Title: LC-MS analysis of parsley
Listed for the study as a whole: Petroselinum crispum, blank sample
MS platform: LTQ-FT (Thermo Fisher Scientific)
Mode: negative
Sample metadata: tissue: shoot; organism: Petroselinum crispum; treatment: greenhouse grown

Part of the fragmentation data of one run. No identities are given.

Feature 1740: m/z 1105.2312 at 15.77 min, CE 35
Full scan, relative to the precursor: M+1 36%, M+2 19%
459.181  999

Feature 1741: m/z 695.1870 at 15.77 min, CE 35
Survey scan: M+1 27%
427.133  999
631.139  589
503.023  490
472.957  342
353.149  322
505.336  294

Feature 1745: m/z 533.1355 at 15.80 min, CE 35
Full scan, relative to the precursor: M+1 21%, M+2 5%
191.057  999

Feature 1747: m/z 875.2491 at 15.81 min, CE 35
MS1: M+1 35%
645.356  999

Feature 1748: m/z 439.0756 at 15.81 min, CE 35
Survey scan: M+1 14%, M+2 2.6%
335.104  999
420.991  553
341.227  526
191.104  334
230.941  284
259.123  204
316.965  194
333.022  167
403.064  159
420.211  150
376.971  121
349.109  118
364.821  93
230.078  76
378.896  65
394.976  59
304.024  53
305.142  53

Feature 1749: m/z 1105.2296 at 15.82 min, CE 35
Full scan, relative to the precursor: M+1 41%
1085.891  999
777.000  155

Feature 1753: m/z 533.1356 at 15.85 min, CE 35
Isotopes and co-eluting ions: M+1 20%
191.089  999

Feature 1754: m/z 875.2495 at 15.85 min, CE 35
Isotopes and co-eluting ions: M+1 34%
645.305  999
664.898  253
640.878  236
683.230  224

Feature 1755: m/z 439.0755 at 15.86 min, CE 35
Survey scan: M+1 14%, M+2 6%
334.842  999
421.286  289
341.241  224
191.190  170
259.164  161
317.080  142
277.159  88
294.977  66
291.139  63
394.980  61
360.989  58
315.050  49
257.993  43

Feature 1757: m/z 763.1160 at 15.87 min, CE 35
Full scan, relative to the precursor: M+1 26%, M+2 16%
421.005  999
422.283  871
664.868  253
663.913  243
385.772  144
572.775  132

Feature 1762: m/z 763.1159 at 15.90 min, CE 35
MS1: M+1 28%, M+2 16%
421.076  999
629.064  167
419.872  72
583.090  64
402.892  52
299.197  44
664.799  43

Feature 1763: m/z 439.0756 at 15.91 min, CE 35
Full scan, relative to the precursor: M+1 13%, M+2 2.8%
335.036  999
420.975  326
259.044  187
341.161  163
333.987  112
190.899  103
277.156  81
393.079  75
394.946  73
317.102  68
304.985  60
376.759  44
348.846  43
419.866  41

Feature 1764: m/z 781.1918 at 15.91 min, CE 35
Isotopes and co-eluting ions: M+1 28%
439.006  999
334.714  136
437.412  134
588.835  125
273.045  68
316.826  45

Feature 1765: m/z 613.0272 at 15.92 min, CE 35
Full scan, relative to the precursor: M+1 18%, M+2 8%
421.067  999
402.930  44

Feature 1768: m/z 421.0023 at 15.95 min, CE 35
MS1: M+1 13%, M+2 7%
191.009  999

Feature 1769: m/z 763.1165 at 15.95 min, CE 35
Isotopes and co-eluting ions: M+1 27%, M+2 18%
421.073  999
532.791  394
359.011  285
591.355  138
661.860  131
459.478  98
402.793  98
663.074  94
317.173  85
245.095  60
255.171  51
273.288  46

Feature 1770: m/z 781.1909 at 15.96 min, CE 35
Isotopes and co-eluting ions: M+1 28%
439.013  999
588.907  211
762.857  88
334.960  87
316.979  84
643.294  69

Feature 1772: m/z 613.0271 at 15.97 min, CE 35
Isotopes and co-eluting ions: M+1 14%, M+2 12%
421.062  999

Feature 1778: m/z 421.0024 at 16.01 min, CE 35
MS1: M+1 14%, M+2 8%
191.066  999
403.044  44

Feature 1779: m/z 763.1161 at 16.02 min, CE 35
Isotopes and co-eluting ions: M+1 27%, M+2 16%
420.967  999
403.023  105
514.221  105
744.975  71
666.882  67

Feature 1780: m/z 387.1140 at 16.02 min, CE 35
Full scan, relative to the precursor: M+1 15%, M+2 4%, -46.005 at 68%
341.169  999

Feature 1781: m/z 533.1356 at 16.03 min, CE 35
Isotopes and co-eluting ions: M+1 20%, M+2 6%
436.038  999
191.143  984
341.769  499
192.092  403
253.889  61

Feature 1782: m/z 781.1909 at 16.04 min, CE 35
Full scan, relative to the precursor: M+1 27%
438.929  999
334.867  148
230.827  112
587.911  71
761.875  65
589.195  48

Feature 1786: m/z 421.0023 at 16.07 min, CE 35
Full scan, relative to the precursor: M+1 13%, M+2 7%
191.003  999
402.973  41

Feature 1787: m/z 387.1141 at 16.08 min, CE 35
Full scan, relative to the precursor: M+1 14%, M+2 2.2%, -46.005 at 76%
341.109  999

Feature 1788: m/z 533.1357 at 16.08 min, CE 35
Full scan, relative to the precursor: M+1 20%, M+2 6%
341.879  999
191.158  991
192.124  704
436.059  522
516.165  234
435.451  183
237.956  124
253.787  114
444.169  64
251.804  45

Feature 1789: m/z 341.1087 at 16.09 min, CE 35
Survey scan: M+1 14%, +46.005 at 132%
178.920  999
113.033  232
160.902  226
143.027  184
118.992  145
131.080  77
100.946  77

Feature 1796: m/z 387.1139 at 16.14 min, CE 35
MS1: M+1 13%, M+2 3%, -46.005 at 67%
341.149  999

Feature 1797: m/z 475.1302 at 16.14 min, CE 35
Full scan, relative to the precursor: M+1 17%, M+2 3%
456.958  999
370.900  325
412.745  122
341.081  86
430.947  47
385.172  43

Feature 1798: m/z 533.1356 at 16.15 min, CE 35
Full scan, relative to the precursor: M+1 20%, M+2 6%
435.965  999
191.092  822
341.880  612
192.053  392
431.038  121
418.042  73
324.103  51
359.937  49
525.083  46

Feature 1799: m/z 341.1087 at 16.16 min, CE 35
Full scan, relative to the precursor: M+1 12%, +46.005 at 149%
178.990  999
160.899  229
142.883  222
113.043  211
119.012  187
130.949  66
101.012  61

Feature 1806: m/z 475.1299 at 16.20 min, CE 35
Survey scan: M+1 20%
456.977  999
412.959  635
370.881  452
341.073  133
438.836  110
343.402  83
430.337  71
133.005  58

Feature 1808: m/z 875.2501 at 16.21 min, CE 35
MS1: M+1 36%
683.295  999
777.313  724
644.745  641
775.090  637
645.420  632

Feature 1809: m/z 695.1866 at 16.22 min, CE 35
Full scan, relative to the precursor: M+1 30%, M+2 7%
503.125  999
561.100  440
353.011  402
664.893  235
651.130  192
631.314  176
663.123  150
676.891  131
577.709  110
596.823  100

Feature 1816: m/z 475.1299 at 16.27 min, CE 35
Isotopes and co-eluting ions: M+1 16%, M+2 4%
456.955  999
371.028  364
413.029  264
431.013  85

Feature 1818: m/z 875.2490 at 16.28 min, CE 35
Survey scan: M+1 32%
729.089  999
645.359  816
838.987  277

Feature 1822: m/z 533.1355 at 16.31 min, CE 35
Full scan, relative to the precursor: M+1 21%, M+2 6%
191.074  999

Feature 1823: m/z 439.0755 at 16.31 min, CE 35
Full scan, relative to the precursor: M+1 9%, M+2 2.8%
334.931  999
420.993  436
304.889  282
190.999  172
277.008  124
377.141  106
406.920  78
291.077  73
332.774  69
230.841  65
259.259  59
246.874  56
340.981  54

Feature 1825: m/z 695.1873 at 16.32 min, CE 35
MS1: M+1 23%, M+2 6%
502.825  999
631.164  800
649.161  295
466.177  237
678.019  223
353.140  139

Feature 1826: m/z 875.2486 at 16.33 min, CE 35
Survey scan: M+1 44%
777.303  999
831.400  349
689.316  278

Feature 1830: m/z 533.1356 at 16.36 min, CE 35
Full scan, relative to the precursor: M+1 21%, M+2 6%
191.092  999

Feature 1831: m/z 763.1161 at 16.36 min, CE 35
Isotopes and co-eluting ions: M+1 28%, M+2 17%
421.032  999
682.738  164
278.946  138
662.385  93
591.261  68
474.852  61
402.991  57
298.888  57
503.113  57

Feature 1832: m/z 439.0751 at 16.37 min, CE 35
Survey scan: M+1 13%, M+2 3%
334.967  999
305.157  460
420.987  434
191.019  106
316.937  76
403.092  74
420.253  67
240.845  62
349.318  59
219.015  58
230.743  50

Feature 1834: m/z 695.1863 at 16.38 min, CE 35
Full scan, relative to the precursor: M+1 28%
503.059  999
677.551  456
353.156  398
590.970  398
676.297  339
465.062  300

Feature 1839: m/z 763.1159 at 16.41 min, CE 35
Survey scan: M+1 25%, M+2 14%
421.091  999
745.014  187
273.088  145
424.977  131
345.215  97
591.227  93
317.026  81
718.781  59

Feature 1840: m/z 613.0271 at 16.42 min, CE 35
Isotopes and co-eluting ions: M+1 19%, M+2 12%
421.070  999
402.972  42

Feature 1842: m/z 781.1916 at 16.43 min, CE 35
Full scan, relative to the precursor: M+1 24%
439.011  999
589.022  131
335.066  125
550.997  114
420.948  100
588.011  73
645.261  70
437.017  62
747.405  51

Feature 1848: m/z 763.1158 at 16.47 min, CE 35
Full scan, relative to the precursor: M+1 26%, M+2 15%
421.106  999
730.892  136
255.126  118
590.980  110
658.467  69

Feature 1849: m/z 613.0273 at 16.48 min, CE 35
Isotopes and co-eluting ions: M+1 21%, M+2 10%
421.078  999
402.977  55

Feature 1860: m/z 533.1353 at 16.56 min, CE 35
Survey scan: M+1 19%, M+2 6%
435.995  999
341.803  697
192.180  555
191.150  394
418.123  141
414.454  101
434.473  95
487.961  66
393.752  60
400.153  60
233.129  57
357.940  48
221.799  48
444.194  42

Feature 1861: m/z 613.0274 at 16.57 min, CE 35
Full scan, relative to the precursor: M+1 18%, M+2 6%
421.016  999
317.079  53
402.985  44

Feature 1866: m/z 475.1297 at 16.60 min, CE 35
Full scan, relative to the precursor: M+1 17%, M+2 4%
456.876  999
412.916  394
370.920  154
438.743  102
385.071  78
340.776  62
133.088  46
431.529  42

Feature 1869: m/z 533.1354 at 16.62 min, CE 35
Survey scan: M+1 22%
436.084  999
191.136  743
341.932  585
192.089  387
400.116  379
490.509  179
306.750  151
464.304  121
360.228  78
470.243  71
358.361  64
435.027  64
498.364  60
327.068  51
515.906  50
466.571  47

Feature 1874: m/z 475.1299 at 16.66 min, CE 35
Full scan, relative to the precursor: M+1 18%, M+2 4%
456.955  999
371.017  231
413.048  162
430.956  153
384.995  137
281.076  75
341.047  62

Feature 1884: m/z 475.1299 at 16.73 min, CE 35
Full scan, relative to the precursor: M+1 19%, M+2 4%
456.894  999
413.045  269
341.010  179
430.960  135
384.945  107
394.972  94
439.061  71
133.091  67
370.973  61
358.299  52
368.831  49

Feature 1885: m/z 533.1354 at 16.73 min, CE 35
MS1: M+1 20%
191.117  999
435.145  79
399.059  69
353.137  49
486.401  47

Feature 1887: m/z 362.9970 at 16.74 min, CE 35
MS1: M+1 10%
191.009  999
258.985  73
110.923  58
302.940  42

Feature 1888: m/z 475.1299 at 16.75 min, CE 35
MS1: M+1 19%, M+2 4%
341.972  999
389.180  944
378.250  784
457.930  715
279.742  225
413.903  171
297.946  151
406.938  144
386.285  128
372.065  122
133.827  118
326.095  113
273.183  104
369.137  102
412.002  100
343.751  100
239.125  69
304.713  69

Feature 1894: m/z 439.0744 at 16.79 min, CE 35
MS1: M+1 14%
305.013  999
335.083  155
420.943  153
230.921  49
191.130  43
229.130  43

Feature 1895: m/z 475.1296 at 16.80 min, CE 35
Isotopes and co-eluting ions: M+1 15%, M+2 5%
458.035  999
389.210  959
341.944  277
377.737  164
432.137  162
414.169  134
370.879  76
446.179  69
325.229  58
441.195  57
341.264  56
429.828  51
239.960  44
190.922  42
387.962  41

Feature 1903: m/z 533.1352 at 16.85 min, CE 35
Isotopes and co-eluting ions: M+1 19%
191.092  999
515.117  98
266.801  72

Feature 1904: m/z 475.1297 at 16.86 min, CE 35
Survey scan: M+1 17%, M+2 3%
389.206  999
341.971  409
457.845  263
377.972  232
413.951  145
372.030  99
341.042  89
404.082  66
297.032  48
326.263  41
324.940  41

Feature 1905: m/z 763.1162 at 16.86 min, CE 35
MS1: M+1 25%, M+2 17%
421.051  999
317.078  221
628.911  150
664.931  131
497.272  104
719.020  95

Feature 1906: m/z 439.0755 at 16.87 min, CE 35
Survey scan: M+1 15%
305.017  999
334.943  145
420.968  127

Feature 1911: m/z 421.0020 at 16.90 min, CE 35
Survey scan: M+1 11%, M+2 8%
190.950  999
317.029  74
402.932  66

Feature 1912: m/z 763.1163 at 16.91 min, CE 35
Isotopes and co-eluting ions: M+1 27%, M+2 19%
421.146  999
591.379  954
317.001  781
629.313  262
554.998  232
478.366  192
255.012  153

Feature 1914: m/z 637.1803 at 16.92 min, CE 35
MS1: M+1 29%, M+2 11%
295.142  999
445.006  865
476.726  243
504.683  192
538.898  184
460.884  152
443.238  143

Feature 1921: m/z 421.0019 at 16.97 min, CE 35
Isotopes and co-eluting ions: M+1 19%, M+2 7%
191.049  999
316.972  110
402.970  70

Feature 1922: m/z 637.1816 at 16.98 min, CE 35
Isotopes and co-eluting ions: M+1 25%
444.892  999
575.012  281
503.081  231
539.154  219
295.097  218
256.188  217
462.946  166
233.262  117

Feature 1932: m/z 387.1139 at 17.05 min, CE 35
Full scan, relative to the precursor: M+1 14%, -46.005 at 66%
341.121  999

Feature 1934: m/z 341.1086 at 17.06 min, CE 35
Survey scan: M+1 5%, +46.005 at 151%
178.975  999
143.081  192
112.939  172
160.928  153
119.001  119
295.164  84
323.194  49
281.045  47
101.056  41
130.939  40

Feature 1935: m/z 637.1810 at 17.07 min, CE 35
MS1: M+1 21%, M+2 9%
444.924  999
503.080  340
603.127  287
461.112  137
458.995  129
443.664  120
323.319  112
548.131  86
574.604  70

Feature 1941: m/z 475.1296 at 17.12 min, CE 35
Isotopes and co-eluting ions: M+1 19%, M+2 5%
456.968  999
132.901  387
429.034  382
370.882  366
385.217  353
412.979  314
430.946  195
415.189  138
341.167  105
439.076  91
153.035  65
281.038  65
174.903  53
389.008  42

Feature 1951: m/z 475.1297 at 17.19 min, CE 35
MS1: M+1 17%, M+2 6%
456.931  999
384.758  386
413.012  350
370.846  282
133.014  247
341.030  192
414.852  177
383.111  168
269.016  106
136.936  101
303.002  98
377.232  93
429.020  88
397.291  64
296.920  55
431.138  55
299.060  51
175.084  47
